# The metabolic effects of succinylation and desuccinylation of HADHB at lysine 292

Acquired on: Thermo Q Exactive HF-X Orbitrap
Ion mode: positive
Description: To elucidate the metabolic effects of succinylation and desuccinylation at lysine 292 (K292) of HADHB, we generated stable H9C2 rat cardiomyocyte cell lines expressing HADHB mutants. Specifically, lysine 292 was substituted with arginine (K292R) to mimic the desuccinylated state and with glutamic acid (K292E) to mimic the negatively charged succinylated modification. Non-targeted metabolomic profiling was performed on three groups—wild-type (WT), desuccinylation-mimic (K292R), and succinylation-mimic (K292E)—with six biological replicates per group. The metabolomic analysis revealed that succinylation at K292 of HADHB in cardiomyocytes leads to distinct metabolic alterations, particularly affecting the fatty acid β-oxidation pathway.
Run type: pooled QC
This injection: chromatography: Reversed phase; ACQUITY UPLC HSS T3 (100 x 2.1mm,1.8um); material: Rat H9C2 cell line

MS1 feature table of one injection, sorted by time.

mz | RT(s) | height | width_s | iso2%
198.186 | 296 | 2.9e6 | 5 | -
238.177 | 296 | 1.4e6 | 4 | -
163.149 | 296 | 1.1e6 | 4 | -
181.158 | 296 | 1.1e6 | 5 | -
558.249 | 297 | 4.3e6 | 5 | -
526.223 | 297 | 1.6e6 | 5 | -
236.957 | 297 | 1.0e6 | 82 | -
180.102 | 297 | 1.7e6 | 5 | -
310.179 | 297 | 8.1e5 | 3 | -
208.155 | 297 | 7.9e5 | 4 | -
340.158 | 298 | 4.5e6 | 5 | -
237.184 | 298 | 1.9e6 | 7 | -
84.058 | 298 | 1.7e6 | 146 | -
361.178 | 299 | 1.1e6 | 5 | -
546.193 | 299 | 9.7e5 | 5 | -
384.297 | 299 | 9.4e5 | 5 | -
179.107 | 299 | 9.2e5 | 30 | -
178.099 | 299 | 9.2e5 | 4 | -
332.188 | 300 | 2.4e6 | 5 | -
209.132 | 300 | 1.7e6 | 9 | -
618.308 | 300 | 8.6e5 | 9 | -
293.196 | 300 | 8.1e5 | 5 | -
222.185 | 300 | 7.7e5 | 4 | -
159.117 | 300 | 3.5e6 | 5 | -
560.244 | 300 | 2.1e6 | 9 | -
252.105 | 300 | 1.5e6 | 3 | -
659.826 | 300 | 1.1e6 | 10 | -
258.170 | 300 | 9.5e5 | 6 | -
211.169 | 300 | 9.5e5 | 33 | -
215.164 | 300 | 7.2e5 | 4 | -
181.122 | 301 | 2.9e6 | 13 | -
153.127 | 301 | 2.6e6 | 9 | -
202.216 | 301 | 2.0e6 | 8 | -
199.133 | 301 | 1.3e6 | 12 | -
221.115 | 301 | 9.5e5 | 6 | -
833.791 | 301 | 7.5e5 | 4 | -
163.112 | 301 | 7.3e5 | 12 | -
290.269 | 302 | 3.7e6 | 8 | -
750.535 | 302 | 7.4e5 | 6 | -
241.104 | 303 | 9.5e6 | 13 | -
